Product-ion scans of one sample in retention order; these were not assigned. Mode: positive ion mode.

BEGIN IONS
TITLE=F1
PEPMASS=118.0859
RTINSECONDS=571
94.9432 11
118.0865 100
END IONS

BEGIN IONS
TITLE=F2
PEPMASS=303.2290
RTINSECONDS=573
81.0679 10
183.0846 15
200.9436 10
203.1814 10
211.9300 10
231.8935 9
233.0772 8
245.1094 7
246.1261 9
259.0624 10
259.0960 14
263.2368 7
289.9342 6
297.0976 12
303.2327 100
END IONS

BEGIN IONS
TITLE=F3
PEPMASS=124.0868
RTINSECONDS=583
115.9631 2
124.0861 100
END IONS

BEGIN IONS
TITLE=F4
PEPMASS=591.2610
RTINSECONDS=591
175.1521 3
401.1778 5
433.2372 4
444.2337 4
459.2513 3
460.2175 6
461.2250 4
473.2325 6
475.2489 3
487.2444 25
488.2528 6
489.5774 3
505.2149 4
531.2386 3
532.2504 7
533.2567 12
540.8773 4
591.2596 100
END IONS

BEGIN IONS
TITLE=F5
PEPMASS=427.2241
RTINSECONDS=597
95.0847 8
140.0629 8
191.1784 8
220.9341 8
221.1153 9
269.9222 10
290.1731 13
304.9782 9
314.8769 9
315.3660 16
316.9153 12
325.7961 8
338.8973 9
376.8715 9
387.2569 12
396.9104 11
403.0404 10
427.2264 100
END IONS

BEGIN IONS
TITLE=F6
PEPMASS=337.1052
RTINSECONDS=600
124.0812 13
141.0251 20
152.0387 10
167.0028 15
185.0156 15
221.0302 16
240.9106 8
241.2182 34
243.0559 15
244.0566 9
261.0639 27
279.0715 8
314.1950 8
322.3776 11
331.2082 10
332.8934 10
335.1823 100
337.1050 51
END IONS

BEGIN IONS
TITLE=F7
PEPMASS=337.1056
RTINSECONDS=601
82.9429 8
104.0702 14
132.9900 9
139.0070 9
179.0187 11
185.0229 10
203.0214 14
221.0331 26
241.2216 34
242.2207 8
253.1765 10
261.0670 30
284.8644 10
299.0584 8
325.9796 10
331.2220 10
335.1823 100
337.1012 70
END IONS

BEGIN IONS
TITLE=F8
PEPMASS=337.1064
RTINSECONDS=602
74.9371 12
157.0192 12
167.0051 18
172.0614 12
203.0174 13
209.0052 13
241.2179 37
243.0603 11
261.0693 18
275.2479 11
285.8882 19
299.3652 22
313.1986 15
331.2191 28
332.2234 13
335.1809 100
335.2273 53
337.1023 95
END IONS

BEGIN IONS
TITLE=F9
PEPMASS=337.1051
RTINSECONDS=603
80.9467 9
83.0788 8
184.1824 10
203.0246 20
241.2178 17
260.1427 9
261.0750 11
279.0757 9
294.2347 16
295.1627 11
295.1917 15
296.2018 9
304.8871 8
313.2120 13
331.2138 10
335.1795 69
335.2247 52
337.1050 100
END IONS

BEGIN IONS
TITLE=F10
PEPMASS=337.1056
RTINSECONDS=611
159.0318 11
201.9204 8
225.0683 15
243.1086 9
277.1349 12
277.8686 14
280.7631 9
290.8708 8
291.2047 15
293.1923 13
294.3332 16
308.9058 11
311.8785 7
317.0462 10
330.0183 8
333.0880 12
335.2943 20
337.1063 100
END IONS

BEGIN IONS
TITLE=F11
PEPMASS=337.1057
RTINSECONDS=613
154.0147 13
182.0926 13
193.0805 15
213.0510 12
228.0858 14
242.9058 13
269.0968 12
275.1678 11
282.9131 11
291.0380 10
296.1634 15
302.7028 13
308.7293 11
308.9221 15
314.6732 11
326.9403 13
335.3015 23
337.1040 100
END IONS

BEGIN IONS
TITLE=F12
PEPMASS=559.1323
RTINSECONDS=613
112.0291 17
218.9375 10
229.0837 10
268.9399 10
298.0876 9
331.8832 9
338.1899 8
373.0968 9
373.1943 9
413.2937 9
452.4600 9
466.2666 11
490.8866 8
501.5107 8
515.2028 11
516.1964 11
557.4572 10
559.1322 100
END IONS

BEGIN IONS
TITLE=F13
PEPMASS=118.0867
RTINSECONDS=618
117.0292 13
117.9244 8
117.9597 18
118.0863 100
118.1199 10
END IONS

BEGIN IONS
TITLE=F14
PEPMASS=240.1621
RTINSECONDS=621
85.0994 15
97.1063 10
112.9987 10
131.0004 27
149.0121 30
167.0238 28
174.9012 8
201.0555 10
208.1395 12
215.9190 7
217.0920 6
217.1458 74
219.0928 10
221.1900 7
223.2033 8
226.1525 100
227.1494 10
229.1580 7
END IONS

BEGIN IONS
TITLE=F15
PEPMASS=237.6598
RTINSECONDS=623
85.0979 4
123.1204 4
131.0036 7
135.1073 6
149.0132 12
163.0592 5
167.0211 14
190.9931 4
199.1376 8
208.1433 32
208.2108 6
217.1462 54
223.2451 4
226.1048 9
226.1535 100
231.9261 5
END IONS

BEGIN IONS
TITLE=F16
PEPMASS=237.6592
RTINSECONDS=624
95.0885 6
98.9760 5
109.0525 7
112.9926 6
123.1174 13
131.0047 33
149.0112 25
149.0622 6
153.1609 7
166.9912 6
167.0226 18
190.9846 6
193.1474 5
201.0936 5
217.1476 100
217.2483 8
226.1535 84
236.1565 5
END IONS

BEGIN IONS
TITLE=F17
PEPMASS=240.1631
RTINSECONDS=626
90.9768 10
112.9905 11
131.0034 56
149.0118 56
150.0159 8
157.0653 7
166.9984 7
167.0215 12
169.1879 6
185.0315 10
208.1442 36
210.9215 7
213.1636 8
217.1430 28
226.1540 100
228.8502 8
237.1586 8
238.1496 6
END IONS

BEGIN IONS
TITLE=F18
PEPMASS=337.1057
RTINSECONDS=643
141.0783 12
158.8861 8
179.0073 7
200.0404 8
201.8405 11
208.0954 9
226.9504 11
286.9030 12
289.9448 9
290.8558 8
294.8338 7
308.9032 8
313.9904 7
319.3026 17
321.2441 8
335.2244 6
337.1057 100
END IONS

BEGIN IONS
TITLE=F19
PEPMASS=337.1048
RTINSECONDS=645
123.1167 12
124.1152 15
175.8075 17
234.9913 10
242.8529 9
252.8422 7
259.0944 8
294.8066 8
295.8382 9
308.9100 32
309.8981 15
310.8297 9
311.9419 11
318.2355 14
319.2981 6
321.3138 9
335.1595 10
337.1055 100
END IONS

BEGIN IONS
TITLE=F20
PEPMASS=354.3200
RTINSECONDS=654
77.0048 11
113.0816 12
177.0538 13
213.0561 14
229.0448 11
238.8953 13
271.0573 11
289.9136 13
309.0681 12
313.2870 28
314.3123 12
331.3018 100
332.3110 32
341.2003 12
349.0712 12
349.3266 15
352.3366 12
354.3224 69
END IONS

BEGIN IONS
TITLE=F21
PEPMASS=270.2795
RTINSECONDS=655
95.0884 10
97.9926 12
147.9930 11
172.0860 8
193.8986 7
196.0046 4
209.1355 6
247.0351 8
248.0309 6
251.1976 8
252.2743 5
253.1122 8
255.1484 9
270.2821 100
END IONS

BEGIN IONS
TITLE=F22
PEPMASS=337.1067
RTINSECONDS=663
117.9958 10
175.0391 8
184.8952 13
195.0644 9
213.1048 11
220.1735 9
227.0470 13
237.8212 8
253.1097 9
263.8991 7
285.0114 14
308.8349 10
323.2269 10
329.8941 8
333.9087 7
334.2109 10
335.2273 11
337.1065 100
END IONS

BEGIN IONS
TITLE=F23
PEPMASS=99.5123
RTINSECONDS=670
87.9779 25
88.0050 23
97.0099 100
98.0062 27
END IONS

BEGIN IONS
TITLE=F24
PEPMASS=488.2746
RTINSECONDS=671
81.0581 5
85.0651 5
131.0816 4
148.1183 4
156.0374 4
189.0064 6
191.0247 9
219.2753 4
260.1006 4
277.2124 4
317.1781 33
335.1890 49
336.1854 7
349.1590 10
353.2007 5
358.1711 7
464.0020 6
488.2746 100
END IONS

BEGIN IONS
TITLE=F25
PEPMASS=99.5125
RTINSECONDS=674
88.0063 43
97.0094 100
97.0418 30
END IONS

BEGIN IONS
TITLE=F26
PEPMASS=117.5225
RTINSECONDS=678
76.9324 100
93.9590 78
94.9438 83
95.9464 43
110.0185 41
112.9428 33
END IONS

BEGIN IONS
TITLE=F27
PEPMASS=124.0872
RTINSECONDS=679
83.0582 2
124.0866 100
END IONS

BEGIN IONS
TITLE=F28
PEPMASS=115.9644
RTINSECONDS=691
74.9379 29
115.9624 100
END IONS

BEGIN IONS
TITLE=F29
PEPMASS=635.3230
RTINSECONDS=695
434.2452 9
445.1971 4
446.2141 4
447.2091 3
448.2199 3
459.2144 3
460.2284 8
461.2245 9
462.2419 4
505.2311 3
533.2632 5
561.2902 17
562.2882 6
563.2985 9
564.2924 4
607.2885 4
608.2882 3
635.3212 100
END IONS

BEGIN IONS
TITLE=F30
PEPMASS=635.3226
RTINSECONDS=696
210.1082 4
343.1453 3
379.2480 4
433.2352 6
435.2625 4
445.2052 3
446.2268 4
447.2210 12
460.2136 6
463.2442 6
533.2537 3
535.2790 6
535.3246 3
561.2889 11
562.2991 7
563.3132 7
589.4947 4
635.3250 100
END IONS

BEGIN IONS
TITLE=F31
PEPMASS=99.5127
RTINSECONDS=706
88.0032 50
88.0210 52
97.0105 100
98.0082 30
END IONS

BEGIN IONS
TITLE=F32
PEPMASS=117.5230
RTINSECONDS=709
114.9476 100
END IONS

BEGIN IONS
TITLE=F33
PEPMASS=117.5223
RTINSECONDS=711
76.9327 50
112.9607 100
END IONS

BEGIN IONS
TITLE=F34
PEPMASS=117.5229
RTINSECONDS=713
94.9442 100
100.0387 31
END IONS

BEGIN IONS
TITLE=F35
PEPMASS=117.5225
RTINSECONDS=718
111.9559 100
END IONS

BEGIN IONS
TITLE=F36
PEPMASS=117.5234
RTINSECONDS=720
76.9316 100
101.0608 70
END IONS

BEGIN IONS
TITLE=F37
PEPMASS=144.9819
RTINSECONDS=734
102.0669 25
116.9718 11
117.9768 18
121.9654 74
122.9686 14
123.9424 16
123.9638 30
131.0795 11
131.9592 10
133.9058 8
133.9587 29
134.0199 5
134.1154 6
135.9714 6
139.9877 13
144.9845 100
END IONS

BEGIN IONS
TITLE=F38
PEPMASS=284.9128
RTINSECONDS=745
90.9746 12
115.9645 13
193.8750 13
206.9275 20
210.8846 21
215.8864 16
220.8290 12
228.8973 44
230.8880 28
233.9048 12
240.8771 24
243.8828 13
248.9061 12
251.9126 35
256.8796 16
261.8959 100
279.9070 82
280.9064 13
END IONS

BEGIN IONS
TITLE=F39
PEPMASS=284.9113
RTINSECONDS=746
116.9686 11
189.1262 11
210.8821 16
214.7858 9
228.8957 14
238.8816 14
243.8887 19
245.8800 17
251.9080 24
261.8349 14
261.8944 30
262.8936 24
263.8953 24
279.9056 100
280.8912 10
280.9213 14
283.1642 16
283.2867 27
END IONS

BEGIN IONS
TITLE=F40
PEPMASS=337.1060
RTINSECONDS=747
169.0352 10
191.1838 5
223.8481 6
233.9005 9
252.8396 8
263.1695 10
279.1013 6
296.3206 7
300.8799 6
306.8616 8
310.8438 8
314.1878 8
335.2375 10
337.1046 100
END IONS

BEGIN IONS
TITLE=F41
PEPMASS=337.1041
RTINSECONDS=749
111.1135 8
149.0652 10
158.9633 10
181.0549 9
184.8855 7
202.8808 15
218.9320 8
230.8731 7
244.0849 8
255.2537 7
259.1220 7
288.8607 7
288.8781 11
300.8776 10
329.9947 8
331.8810 15
335.2621 15
337.1028 100
END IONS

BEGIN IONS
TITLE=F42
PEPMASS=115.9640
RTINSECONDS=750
102.9449 8
115.9648 100
END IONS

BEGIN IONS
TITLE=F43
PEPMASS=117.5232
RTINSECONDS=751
116.9724 100
117.0602 39
117.9579 77
END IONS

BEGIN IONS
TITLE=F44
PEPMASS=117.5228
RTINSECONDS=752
116.9705 100
117.0592 13
117.0786 25
117.9587 44
117.9757 30
END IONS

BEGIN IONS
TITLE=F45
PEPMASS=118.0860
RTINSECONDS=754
85.0392 13
94.9455 12
100.0136 12
118.0845 100
END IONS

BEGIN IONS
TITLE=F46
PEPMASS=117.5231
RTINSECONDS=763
94.9425 48
111.9581 48
113.0273 100
115.9703 73
END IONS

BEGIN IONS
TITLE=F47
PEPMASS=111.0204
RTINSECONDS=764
78.9988 4
88.0046 26
89.0019 7
97.0100 100
98.0055 12
98.0966 2
100.0126 24
101.0143 12
101.9775 2
104.9566 3
106.0145 55
107.0107 6
109.0178 19
111.0238 14
END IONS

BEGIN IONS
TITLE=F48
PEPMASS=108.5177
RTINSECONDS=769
106.0142 100
END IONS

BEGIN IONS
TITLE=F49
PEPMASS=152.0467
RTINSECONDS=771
85.0400 15
110.0601 14
110.0686 22
121.0665 25
123.0998 22
124.0895 19
125.0832 39
133.9314 19
133.9759 18
152.0462 100
END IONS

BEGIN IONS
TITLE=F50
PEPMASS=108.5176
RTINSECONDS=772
99.5125 100
108.5184 72
END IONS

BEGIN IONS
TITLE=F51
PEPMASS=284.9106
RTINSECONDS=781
193.8797 11
210.8809 17
215.8856 16
220.8773 11
225.0712 12
228.9046 12
233.8502 12
233.8997 32
235.9001 17
238.8822 21
246.9077 16
249.9182 17
261.8951 100
262.8843 29
263.8910 13
279.9084 79
281.8984 14
283.2849 22
END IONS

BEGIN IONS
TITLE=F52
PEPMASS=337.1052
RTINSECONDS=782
190.9015 10
201.1140 16
270.8833 7
313.8698 7
335.2610 15
337.1088 100
END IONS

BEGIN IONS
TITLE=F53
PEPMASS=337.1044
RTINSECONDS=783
87.0698 12
107.9662 7
109.1006 7
115.9603 7
124.0889 5
165.1615 6
190.9847 7
229.0453 8
267.9286 5
272.9620 5
274.8722 6
295.8561 4
300.1023 8
312.8776 9
316.9662 6
321.0666 10
328.8169 5
337.1046 100
END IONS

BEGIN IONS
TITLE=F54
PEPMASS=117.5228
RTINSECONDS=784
88.0034 100
END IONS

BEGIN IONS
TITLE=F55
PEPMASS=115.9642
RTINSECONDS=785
92.9447 4
115.9647 100
END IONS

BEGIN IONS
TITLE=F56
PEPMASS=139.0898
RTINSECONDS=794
80.9457 64
82.0251 34
112.0952 29
116.9696 100
117.9666 32
120.0455 54
123.0740 36
132.9625 63
END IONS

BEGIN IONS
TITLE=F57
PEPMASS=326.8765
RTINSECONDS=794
90.9792 28
151.1557 17
158.9666 52
235.9333 19
251.9085 17
256.8904 28
261.8946 100
262.8902 24
263.8888 47
263.9182 18
271.0984 29
279.9040 40
280.8972 20
281.8985 40
285.1115 21
295.6772 21
297.1118 27
302.9188 18
END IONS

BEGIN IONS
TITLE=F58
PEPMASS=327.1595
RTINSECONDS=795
90.9780 18
158.9666 19
198.0686 12
233.9057 15
234.8976 19
235.8968 13
243.8834 18
245.8828 14
256.8850 12
261.8940 100
262.8921 17
263.8982 31
271.0823 12
277.9245 12
279.9132 27
284.9139 21
286.9105 18
327.1573 51
END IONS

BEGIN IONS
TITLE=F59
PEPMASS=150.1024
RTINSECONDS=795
80.9462 19
83.0588 11
109.0579 6
110.0575 14
126.0369 11
132.0537 10
132.0906 5
139.9904 17
141.9356 12
150.0998 100
END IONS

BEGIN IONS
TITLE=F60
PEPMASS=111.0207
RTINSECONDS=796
79.0007 4
88.0043 17
88.0340 6
89.0025 5
96.9833 5
97.0082 100
98.0087 4
98.9629 4
99.8652 4
100.0138 5
101.9501 6
103.0901 5
105.0560 5
106.0142 74
107.0173 5
108.0135 5
109.0178 15
111.0207 21
END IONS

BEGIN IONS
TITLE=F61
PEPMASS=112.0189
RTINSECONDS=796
78.9985 9
79.9971 10
87.9709 5
88.0024 29
89.0012 26
95.9226 5
96.8591 4
96.8865 4
97.0098 100
98.0062 58
100.0172 12
101.9061 8
106.0152 61
106.1462 2
107.0121 17
108.0112 3
END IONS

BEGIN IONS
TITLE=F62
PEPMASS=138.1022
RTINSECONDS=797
96.0568 10
110.0606 6
116.9722 11
121.0699 8
122.0827 4
138.1000 100
END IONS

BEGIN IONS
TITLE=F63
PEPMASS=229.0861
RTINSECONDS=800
90.9819 8
105.0317 5
145.0696 5
147.0420 5
152.1024 6
157.0629 5
163.9671 9
172.0885 6
175.0401 13
181.9770 15
188.0840 10
188.9097 9
196.0520 5
211.1192 6
212.1816 7
213.0532 11
214.0595 10
229.0895 100
END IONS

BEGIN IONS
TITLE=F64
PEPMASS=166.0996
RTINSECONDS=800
97.0687 8
106.0641 8
108.0811 7
122.0682 7
123.0794 7
124.0090 4
124.0692 6
124.0870 29
125.0830 18
137.1043 6
143.9718 5
148.0916 26
149.1357 7
150.0870 7
166.0968 100
END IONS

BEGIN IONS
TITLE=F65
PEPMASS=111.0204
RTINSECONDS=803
88.0038 48
89.0021 9
97.0098 100
98.0133 14
100.0144 19
105.0040 6
106.0153 75
106.0437 6
106.0965 5
107.0136 8
109.0182 38
END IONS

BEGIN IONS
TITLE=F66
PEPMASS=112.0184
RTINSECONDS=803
78.9994 14
83.9946 4
88.0045 41
89.0004 15
90.0004 3
97.0092 100
97.0627 3
97.9824 7
98.0060 32
99.0060 5
99.0200 6
100.0134 4
101.0280 3
106.0148 62
107.0107 26
109.0199 37
110.0205 9
112.0183 14
END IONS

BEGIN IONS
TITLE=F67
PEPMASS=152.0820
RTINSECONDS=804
82.9457 10
83.0581 11
110.0742 23
111.0663 7
122.0860 12
124.0892 11
134.0733 12
152.0799 100
END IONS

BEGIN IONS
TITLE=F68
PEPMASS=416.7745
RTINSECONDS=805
80.9472 100
120.0664 9
190.9000 16
208.9148 10
216.9288 8
248.1246 9
248.8658 16
263.8938 10
284.7987 9
291.9861 13
300.7795 10
336.9966 11
343.0930 10
389.0839 11
396.2561 10
414.2516 10
414.3224 13
414.9752 10
END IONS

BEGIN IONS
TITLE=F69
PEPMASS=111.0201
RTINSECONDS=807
84.9423 7
88.0051 41
88.1223 11
89.0027 5
97.0091 100
97.0825 6
97.9885 3
98.0114 7
98.0716 5
100.0093 14
103.9463 7
105.8600 4
105.9844 8
106.0132 84
107.0129 6
109.0187 15
111.0178 10
END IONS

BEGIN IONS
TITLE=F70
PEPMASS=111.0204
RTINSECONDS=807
78.9961 17
83.9930 11
87.0043 19
88.0033 58
89.0037 11
97.0092 100
98.0067 23
99.8549 5
100.0128 16
104.9568 11
106.0161 62
106.0695 8
109.0206 22
END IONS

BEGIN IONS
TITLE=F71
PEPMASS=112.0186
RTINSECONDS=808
78.9854 2
79.0007 4
80.9946 2
83.9968 4
88.0044 29
88.1107 2
89.0030 17
97.0100 100
98.0072 51
100.0128 13
101.0125 5
104.9508 4
106.0151 61
107.0132 15
109.0189 17
110.0174 11
112.0186 14
END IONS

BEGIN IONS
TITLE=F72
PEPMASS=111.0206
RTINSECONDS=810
78.9995 9
88.0058 80
89.0030 19
97.0105 100
98.0097 21
106.0140 95
106.9532 3
107.0140 21
109.0027 5
109.0194 16
111.0197 24
END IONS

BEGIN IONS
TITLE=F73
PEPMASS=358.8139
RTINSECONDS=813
80.9425 39
146.9095 17
148.9364 34
158.9628 21
163.0837 23
163.1443 24
175.0031 28
190.9000 100
190.9726 26
191.9021 20
203.0968 27
206.9238 31
208.9107 49
218.0751 20
230.0416 16
315.0601 23
352.7817 15
356.9012 16
END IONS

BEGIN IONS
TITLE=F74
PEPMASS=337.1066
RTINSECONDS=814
107.9671 7
161.0679 8
201.0875 8
231.1049 7
258.1067 10
268.9580 5
271.9930 6
278.1611 5
292.2954 4
296.2861 5
335.2091 6
337.1037 100
END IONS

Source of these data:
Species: Citrus sinensis
Mass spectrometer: maXis 4G
Preparation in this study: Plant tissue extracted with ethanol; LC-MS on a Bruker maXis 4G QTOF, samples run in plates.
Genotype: rootstock: Sour Orange
Strain: Parson Brown
Health: Survivor
Material: Budwood
Hlb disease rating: 2.5
Dataset: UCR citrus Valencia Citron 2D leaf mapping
